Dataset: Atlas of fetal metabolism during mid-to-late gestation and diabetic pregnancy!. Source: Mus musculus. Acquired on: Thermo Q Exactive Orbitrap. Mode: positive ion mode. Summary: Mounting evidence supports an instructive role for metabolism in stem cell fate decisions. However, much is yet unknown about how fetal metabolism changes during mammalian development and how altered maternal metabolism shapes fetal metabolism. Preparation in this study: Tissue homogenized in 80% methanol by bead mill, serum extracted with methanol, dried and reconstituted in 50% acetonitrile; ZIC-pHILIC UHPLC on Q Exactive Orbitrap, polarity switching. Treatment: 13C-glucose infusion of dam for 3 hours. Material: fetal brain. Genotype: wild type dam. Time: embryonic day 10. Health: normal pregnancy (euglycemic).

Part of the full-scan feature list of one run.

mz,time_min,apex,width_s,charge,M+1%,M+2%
421.1097,7.87,5.6e4,27,-,-,-
85.0480,7.87,4.6e4,30,-,-,-
202.0701,7.92,1.9e5,27,-,-,-
339.1067,7.92,1.5e5,21,-,-,-
91.7836,7.92,1.3e5,21,-,-,-
88.0760,7.92,1.0e5,276,-,-,-
103.0584,7.92,9.4e4,21,-,-,-
514.1349,7.92,8.4e4,27,-,-,-
367.2188,7.97,2.8e5,24,-,-,-
353.1070,7.97,1.9e5,30,-,-,-
148.1087,7.97,1.8e5,27,-,-,-
86.0959,7.97,1.8e5,18,-,-,-
366.9539,7.97,1.2e5,15,-,-,-
152.0469,7.97,1.1e5,1151,-,-,-
156.0811,7.97,9.2e4,51,-,-,-
148.0349,7.97,8.9e4,33,-,-,-
148.0488,7.97,7.3e4,24,-,-,-
98.9817,7.97,6.9e4,21,-,-,-
150.0605,7.97,5.9e4,18,-,-,-
91.2859,7.97,4.9e4,36,-,-,-
377.1490,7.97,4.8e4,27,-,-,-
184.1138,8.01,2.6e5,30,-,-,-
297.5871,8.01,1.9e5,21,-,-,-
71.0727,8.01,8.2e4,15,-,-,-
184.2704,8.06,1.6e5,27,-,-,-
79.0216,8.06,1.2e5,639,-,-,-
336.1388,8.06,1.0e5,15,-,-,-
230.1393,8.06,7.8e4,158,-,-,-
373.1624,8.12,1.8e5,25,-,-,-
222.0283,8.12,1.6e5,30,-,-,-
351.1085,8.12,1.5e5,16,-,-,-
359.1675,8.12,1.2e5,18,-,-,-
381.1016,8.12,1.1e5,13,-,-,-
345.1409,8.12,1.1e5,13,-,-,-
378.1221,8.12,1.0e5,24,-,-,-
513.1376,8.12,7.7e4,13,-,-,-
164.0911,8.12,5.7e4,27,-,-,-
80.9732,8.12,5.3e4,15,-,-,-
102.1279,8.12,4.7e4,13,-,-,-
417.1413,8.12,3.9e4,13,-,-,-
428.1773,8.17,2.8e5,19,1,17,-
249.0528,8.17,1.1e5,15,-,-,-
250.0922,8.17,1.0e5,18,-,-,-
298.0953,8.17,1.0e5,21,-,-,-
162.0530,8.17,9.4e4,18,-,-,-
88.0396,8.17,8.5e4,22,-,-,-
137.0544,8.17,8.4e4,18,-,-,-
116.0342,8.17,7.8e4,22,-,-,-
610.2295,8.17,7.2e4,18,-,-,-
301.1259,8.17,6.5e4,15,-,-,-
111.0553,8.17,5.1e4,98,-,-,-
402.1532,8.22,2.7e5,18,1,38,-
404.1598,8.22,1.6e5,22,-,-,-
156.0540,8.22,7.7e4,21,-,-,-
330.0716,8.22,6.7e4,15,-,-,-
156.0693,8.22,6.6e4,31,-,-,-
264.0465,8.22,5.7e4,49,-,-,-
511.0945,8.27,1.7e5,15,1,19,-
157.0736,8.27,1.3e5,28,-,-,-
378.0684,8.27,1.2e5,12,-,-,-
156.0830,8.27,8.4e4,37,-,-,-
238.0914,8.27,3.8e4,21,-,-,-
148.0133,8.27,3.8e4,12,-,-,-
459.1833,8.27,3.0e4,12,-,-,-
133.0857,8.27,2.4e4,188,-,-,-
93.0652,8.27,2.0e4,34,-,-,-
306.0743,8.32,1.4e5,25,-,-,-
282.1174,8.32,8.9e4,15,-,-,-
417.0898,8.32,8.2e4,9,-,-,-
156.0973,8.32,7.3e4,18,-,-,-
190.0470,8.32,6.7e4,22,-,-,-
560.0774,8.32,6.1e4,15,-,-,-
164.0549,8.32,6.0e4,21,-,-,-
112.0505,8.32,5.5e4,18,-,-,-
283.2813,8.32,5.4e4,142,-,-,-
176.0306,8.32,3.9e4,15,-,-,-
494.1295,8.32,3.8e4,12,-,-,-
134.0808,8.32,3.1e4,31,-,-,-
468.2422,8.32,2.7e4,123,-,-,-
431.0711,8.37,1.9e5,18,-,-,-
360.1487,8.37,1.1e5,51,-,-,-
373.1103,8.37,9.1e4,15,-,-,-
356.0856,8.37,8.7e4,21,-,-,-
700.1478,8.37,8.6e4,12,-,-,-
263.0488,8.37,6.1e4,18,-,-,-
473.1334,8.37,4.1e4,24,-,-,-
423.1817,8.37,3.1e4,40,-,-,-
155.1062,8.37,3.1e4,198,-,-,-
340.0269,8.37,2.6e4,19,-,-,-
205.0813,8.42,1.9e5,18,1,10,-
445.0591,8.42,1.9e5,19,-,-,-
656.0954,8.42,1.3e5,19,-,-,-
213.0937,8.42,1.1e5,63,-,-,-
606.1428,8.42,9.8e4,15,-,-,-
384.0550,8.42,6.9e4,15,-,-,-
359.0948,8.42,6.1e4,18,-,-,-
212.1078,8.42,5.7e4,12,-,-,-
617.1781,8.42,5.5e4,50,-,-,-
288.0638,8.42,5.4e4,15,-,-,-
519.1770,8.42,4.4e4,40,-,-,-
132.0652,8.42,3.7e4,79,-,-,-
455.0738,8.42,3.6e4,18,-,-,-
173.0914,8.42,3.2e4,15,-,-,-
210.0602,8.42,2.9e4,21,-,-,-
442.1837,8.42,2.8e4,19,-,-,-
171.1375,8.42,2.2e4,112,-,-,-
151.1113,8.42,1.9e4,590,-,-,-
253.0221,8.42,1.6e4,25,-,-,-
845.1473,8.47,2.0e5,12,-,-,-
216.0136,8.47,1.1e5,22,-,-,-
212.0566,8.47,1.0e5,25,-,-,-
325.0418,8.47,9.9e4,22,1,19,-
367.1116,8.47,9.8e4,22,-,-,-
212.1765,8.47,9.8e4,22,-,-,-
192.1589,8.47,9.6e4,15,-,-,-
212.1026,8.47,7.9e4,12,-,-,-
172.0714,8.47,7.1e4,21,-,-,-
483.0444,8.47,7.1e4,15,-,-,-
160.1330,8.47,6.6e4,31,-,-,-
212.1144,8.47,5.7e4,44,-,-,-
867.1278,8.47,4.7e4,12,-,-,-
342.0683,8.47,3.5e4,15,-,-,-
317.0637,8.47,3.4e4,28,-,-,-
300.0372,8.47,3.3e4,28,-,-,-
101.0711,8.47,2.6e4,184,-,-,-
282.0269,8.47,2.5e4,19,-,-,-
250.0551,8.47,2.5e4,15,-,-,-
235.1167,8.47,2.5e4,586,-,-,-
191.1101,8.47,2.0e4,182,-,-,-
244.1897,8.47,2.0e4,168,-,-,-
342.2010,8.47,1.8e4,28,-,-,-
318.0479,8.47,1.8e4,22,-,-,-
290.0193,8.53,1.9e5,15,-,-,-
214.0982,8.53,1.9e5,170,-,-,-
191.0657,8.53,1.6e5,19,-,-,-
315.1053,8.53,1.2e5,15,-,-,-
168.0286,8.53,1.0e5,22,-,-,-
195.0159,8.53,1.0e5,19,-,-,-
184.0964,8.53,7.8e4,22,-,-,-
519.1250,8.53,7.7e4,22,-,-,-
260.0523,8.53,7.0e4,22,-,-,-
422.0342,8.53,5.2e4,16,-,-,-
313.1744,8.53,5.0e4,358,-,-,-
382.1471,8.53,4.2e4,15,-,-,-
613.1031,8.53,4.0e4,19,-,-,-
249.9981,8.53,3.8e4,15,-,-,-
237.1954,8.53,3.7e4,139,-,-,-
841.1024,8.53,3.4e4,15,-,-,-
122.9946,8.53,2.8e4,12,-,-,-
174.1120,8.53,2.5e4,594,-,-,-
196.0799,8.53,2.4e4,185,-,-,-
150.0578,8.53,2.4e4,47,-,-,-
166.0859,8.53,2.3e4,73,-,-,-
268.0652,8.53,2.2e4,25,-,-,-
168.0650,8.53,1.9e4,32,-,-,-
343.1220,8.53,1.9e4,12,-,-,-
432.2362,8.53,1.6e4,151,-,-,-
282.2206,8.53,1.5e4,123,-,-,-
332.1842,8.53,1.3e4,38,-,-,-
195.0420,8.58,2.1e5,35,-,-,-
212.0770,8.58,1.8e5,25,-,-,-
212.1286,8.58,1.5e5,44,-,-,-
235.0916,8.58,1.4e5,22,-,-,-
212.0123,8.58,1.2e5,37,-,-,-
639.0704,8.58,9.4e4,13,-,-,-
615.1524,8.58,8.7e4,19,-,-,-
212.0720,8.58,6.3e4,31,-,-,-
257.0412,8.58,5.6e4,13,-,-,-
614.1062,8.58,5.2e4,19,-,-,-
630.0688,8.58,5.1e4,19,-,-,-
138.0546,8.58,4.2e4,22,-,-,-
255.0637,8.58,3.3e4,22,-,-,-
180.0865,8.58,2.8e4,41,-,-,-
248.1691,8.58,2.4e4,136,-,-,-
262.0680,8.58,2.3e4,16,-,-,-
184.0317,8.58,1.7e4,15,-,-,-
272.0868,8.58,1.6e4,16,-,-,-
114.0662,8.63,2.8e5,41,1,6,-
564.0961,8.63,2.8e5,13,-,-,-
749.1054,8.63,1.4e5,16,1,26,-
375.0427,8.63,9.3e4,16,-,-,-
184.1376,8.63,8.4e4,16,-,-,-
146.0266,8.63,8.3e4,44,-,-,-
217.1062,8.63,5.5e4,596,-,-,-
431.0451,8.63,2.7e4,22,-,-,-
401.2463,8.63,2.1e4,372,-,-,-
173.0804,8.63,2.1e4,568,-,-,-
99.0554,8.63,1.3e4,22,-,-,-
635.0981,8.68,1.8e5,13,-,-,-
141.9804,8.68,7.8e4,32,-,-,-
569.0536,8.68,6.4e4,22,-,-,-
156.0236,8.68,6.4e4,22,-,-,-
241.0481,8.68,4.9e4,16,-,-,-
516.0617,8.68,4.9e4,13,-,-,-
327.0070,8.68,3.6e4,133,-,-,-
382.1991,8.68,3.5e4,31,-,-,-
710.0725,8.68,2.8e4,13,-,-,-
382.1332,8.68,2.7e4,19,-,-,-
297.0948,8.68,2.2e4,19,-,-,-
156.0654,8.68,2.2e4,34,-,-,-
150.1121,8.68,2.1e4,581,-,-,-
245.0414,8.68,2.0e4,16,-,-,-
151.0862,8.68,1.2e4,51,-,-,-
271.2257,8.68,1.1e4,531,-,-,-
565.0815,8.74,2.3e5,13,-,-,-
234.0762,8.74,2.2e5,40,-,-,-
184.1020,8.74,1.0e5,22,-,-,-
446.0449,8.74,8.2e4,16,-,-,-
156.0696,8.74,7.5e4,22,-,-,-
158.0806,8.74,6.8e4,129,-,-,-
220.0029,8.74,6.7e4,16,-,-,-
156.1283,8.74,6.6e4,40,-,-,-
156.0561,8.74,6.5e4,25,-,-,-
156.0983,8.74,6.2e4,32,-,-,-
156.0709,8.74,5.5e4,13,-,-,-
250.0499,8.74,5.1e4,16,-,-,-
494.1307,8.74,3.0e4,13,-,-,-
261.1187,8.74,2.1e4,16,-,-,-
82.0523,8.74,2.1e4,31,-,-,-
912.1597,8.74,1.7e4,13,-,-,-
116.1069,8.74,1.7e4,67,-,-,-
183.1012,8.74,1.3e4,288,-,-,-
89.0712,8.74,1.3e4,245,-,-,-
262.1023,8.79,1.6e5,22,-,-,-
305.0262,8.79,1.6e5,19,-,-,-
276.1544,8.79,1.5e5,19,1,9,-
142.0706,8.79,7.7e4,19,-,-,-
142.0454,8.79,7.5e4,16,-,-,-
143.0232,8.79,4.5e4,22,-,-,-
232.1398,8.79,2.8e4,13,-,-,-
256.2625,8.79,2.5e4,123,-,-,-
228.2315,8.79,1.7e4,562,-,-,-
245.0890,8.79,1.7e4,13,-,-,-
284.2938,8.79,1.2e4,74,-,-,-
268.1017,8.84,1.3e5,25,1,10,-
142.0204,8.84,8.6e4,22,-,-,-
221.0762,8.84,7.4e4,19,-,-,-
259.0917,8.84,4.5e4,16,-,-,-
212.1186,8.84,3.5e4,35,-,-,-
330.1283,8.84,3.3e4,16,-,-,-
349.0533,8.84,2.8e4,19,-,-,-
142.0029,8.84,2.8e4,19,-,-,-
142.0377,8.84,2.6e4,16,-,-,-
639.1220,8.84,2.5e4,22,-,-,-
223.0740,8.84,2.4e4,22,-,-,-
142.0164,8.84,2.1e4,19,-,-,-
449.1090,8.84,1.6e4,16,-,-,-
166.0970,8.84,1.5e4,114,-,-,-
173.1167,8.84,1.4e4,146,-,-,-
136.0965,8.84,1.2e4,13,-,-,-
340.0912,8.84,1.0e4,19,-,-,-
338.0751,8.90,2.3e5,19,-,-,-
502.9430,8.90,1.1e5,13,-,-,-
142.0060,8.90,6.8e4,19,-,-,-
142.0436,8.90,6.4e4,16,-,-,-
205.0344,8.90,5.9e4,32,-,-,-
600.9198,8.90,4.7e4,9,-,-,-
457.9237,8.90,3.7e4,16,-,-,-
146.0444,8.90,2.9e4,13,-,-,-
379.9347,8.90,2.7e4,16,-,-,-
179.9817,8.90,2.6e4,29,-,-,-
183.1487,8.90,2.6e4,22,-,-,-
457.9385,8.90,2.4e4,19,-,-,-
192.0496,8.90,2.0e4,35,-,-,-
202.1067,8.90,1.3e4,105,-,-,-
459.9009,8.95,2.8e5,16,1,7,-
144.9817,8.95,1.7e5,32,-,-,-
335.0724,8.95,1.7e5,19,-,-,-
184.0238,8.95,7.5e4,16,-,-,-
146.9799,8.95,7.1e4,35,-,-,-
190.0705,8.95,6.8e4,32,-,-,-
203.0061,8.95,6.7e4,32,-,-,-
141.9821,8.95,6.5e4,29,-,-,-
240.0023,8.95,5.7e4,16,-,-,-
481.8828,8.95,5.7e4,23,-,-,-
557.8775,8.95,4.2e4,19,-,-,-
88.1124,8.95,4.1e4,22,-,-,-
218.9835,8.95,4.0e4,81,-,-,-
359.9606,8.95,3.5e4,16,-,-,-
443.9409,8.95,2.6e4,16,-,-,-
435.9556,8.95,2.5e4,13,-,-,-
300.9824,8.95,2.2e4,16,-,-,-
220.0809,8.95,2.0e4,16,-,-,-
248.0520,8.95,1.9e4,19,-,-,-
213.0152,8.95,1.4e4,19,-,-,-
193.0807,8.95,1.3e4,19,-,-,-
98.9844,9.00,2.4e5,19,-,-,-
338.0847,9.00,1.6e5,32,1,14,-
136.0615,9.00,1.2e5,22,-,-,-
116.0107,9.00,8.7e4,23,-,-,-
294.9368,9.00,3.0e4,19,-,-,-
492.0064,9.00,2.8e4,19,-,-,-
706.5097,9.00,2.6e4,45,-,-,-
402.0546,9.00,1.9e4,23,-,-,-
357.9326,9.00,1.6e4,35,-,-,-
705.9372,9.00,1.6e4,52,-,-,-
260.0096,9.00,1.5e4,38,-,-,-
507.9172,9.00,1.3e4,13,-,-,-
189.1480,9.00,1.2e4,95,-,-,-
512.8589,9.00,9.6e3,23,-,-,-
324.0578,9.05,1.7e5,26,1,14,-
140.0104,9.05,1.3e5,19,-,-,-
617.9465,9.05,8.5e4,42,-,-,-
205.0813,9.05,7.4e4,19,-,-,-
618.0717,9.05,6.8e4,38,-,-,-
400.8991,9.05,5.6e4,26,-,-,-
617.8211,9.05,5.1e4,45,2,68,-
588.0843,9.05,3.2e4,16,-,-,-
392.9132,9.05,2.5e4,16,-,-,-
217.0812,9.05,1.5e4,71,-,-,-
389.1299,9.05,1.4e4,26,-,-,-
653.7832,9.05,1.4e4,13,-,-,-
612.8113,9.05,1.4e4,16,-,-,-
158.0960,9.05,1.2e4,75,-,-,-
416.8588,9.11,2.9e5,23,1,6,-
433.8854,9.11,2.3e5,26,-,-,-
279.0465,9.11,2.1e5,19,-,-,-
531.8621,9.11,6.3e4,26,-,-,-
120.9660,9.11,5.6e4,29,-,-,-
514.8356,9.11,5.0e4,26,-,-,-
545.0427,9.11,5.0e4,16,-,-,-
469.0480,9.11,4.4e4,19,-,-,-
414.8954,9.11,4.2e4,26,-,-,-
366.0795,9.11,3.4e4,26,-,-,-
430.8599,9.11,3.2e4,35,-,-,-
706.0823,9.11,2.8e4,38,-,-,-
112.0506,9.11,2.7e4,26,-,-,-
706.3672,9.11,2.7e4,19,-,-,-
629.8387,9.11,2.6e4,26,-,-,-
618.4477,9.11,2.6e4,29,-,-,-
617.6956,9.11,2.5e4,45,-,-,-
193.1330,9.11,2.2e4,342,-,-,-
184.1803,9.11,2.1e4,35,-,-,-
186.1596,9.11,2.0e4,35,-,-,-
264.0889,9.11,1.8e4,19,-,-,-
161.9922,9.11,1.8e4,26,-,-,-
399.9026,9.11,1.4e4,13,-,-,-
191.1272,9.11,1.1e4,19,-,-,-
249.0457,9.11,1.1e4,16,-,-,-
203.0520,9.16,2.2e5,22,1,6,-
190.1068,9.16,2.1e5,364,-,-,-
198.0756,9.16,1.8e5,19,-,-,-
438.8407,9.16,1.7e5,26,-,-,-
414.8825,9.16,1.2e5,32,1,15,9
244.0783,9.16,8.1e4,19,-,-,-
243.0255,9.16,7.3e4,26,-,-,-
336.8928,9.16,7.3e4,32,-,-,-
618.1982,9.16,7.1e4,32,-,-,-
218.9422,9.16,6.3e4,26,-,-,-
152.0702,9.16,6.0e4,19,-,-,-
278.0626,9.16,5.8e4,26,1,31,21
215.1018,9.16,5.4e4,22,-,-,-
199.0788,9.16,5.3e4,19,-,-,-
528.8368,9.16,3.9e4,32,-,-,-
200.0823,9.16,3.7e4,16,-,-,-
706.2246,9.16,3.4e4,26,-,-,-
337.1144,9.16,3.1e4,35,-,-,-
714.1511,9.16,2.8e4,42,-,-,-
536.8178,9.16,2.4e4,26,-,-,-
266.0492,9.16,2.1e4,13,-,-,-
346.0396,9.16,2.0e4,13,-,-,-
110.0601,9.16,1.9e4,26,-,-,-
654.7670,9.16,1.8e4,22,-,-,-
246.0356,9.16,1.8e4,16,-,-,-
153.0736,9.16,1.5e4,13,-,-,-
139.0498,9.16,1.5e4,517,-,-,-
114.0549,9.16,1.4e4,565,-,-,-
187.0960,9.16,1.2e4,38,-,-,-
325.1422,9.16,1.0e4,22,-,-,-
191.0657,9.21,2.8e5,16,1,9,-
261.0360,9.21,1.3e5,19,1,25,19
353.9192,9.21,5.6e4,35,-,-,-
283.0178,9.21,4.9e4,26,-,-,-
262.0914,9.21,3.9e4,38,-,-,-
460.8228,9.21,2.6e4,22,-,-,-
264.0463,9.21,2.3e4,22,-,-,-
309.0742,9.21,2.3e4,13,-,-,-
626.8133,9.21,1.9e4,26,-,-,-
618.5727,9.21,1.7e4,45,-,-,-
219.0048,9.21,1.5e4,13,-,-,-
634.7934,9.21,1.5e4,19,-,-,-
245.0323,9.21,1.5e4,19,-,-,-
201.0858,9.21,1.4e4,13,-,-,-
283.0762,9.21,1.4e4,19,-,-,-
238.1791,9.21,1.3e4,542,-,-,-
188.0313,9.27,1.2e5,16,-,-,-
192.9868,9.27,9.4e4,16,-,-,-
174.0149,9.27,6.1e4,16,-,-,-
500.0211,9.27,5.2e4,23,1,23,-
310.1116,9.27,3.4e4,19,-,-,-
436.8769,9.27,2.5e4,29,-,-,-
191.0414,9.27,2.5e4,16,-,-,-
178.0581,9.27,2.3e4,29,-,-,-
308.0723,9.27,2.2e4,26,-,-,-
244.1169,9.27,1.9e4,158,-,-,-
184.1069,9.27,1.4e4,16,-,-,-
534.8544,9.27,1.4e4,16,-,-,-
304.0310,9.27,1.3e4,23,-,-,-
206.1018,9.27,1.2e4,171,-,-,-
706.6540,9.27,1.2e4,26,-,-,-
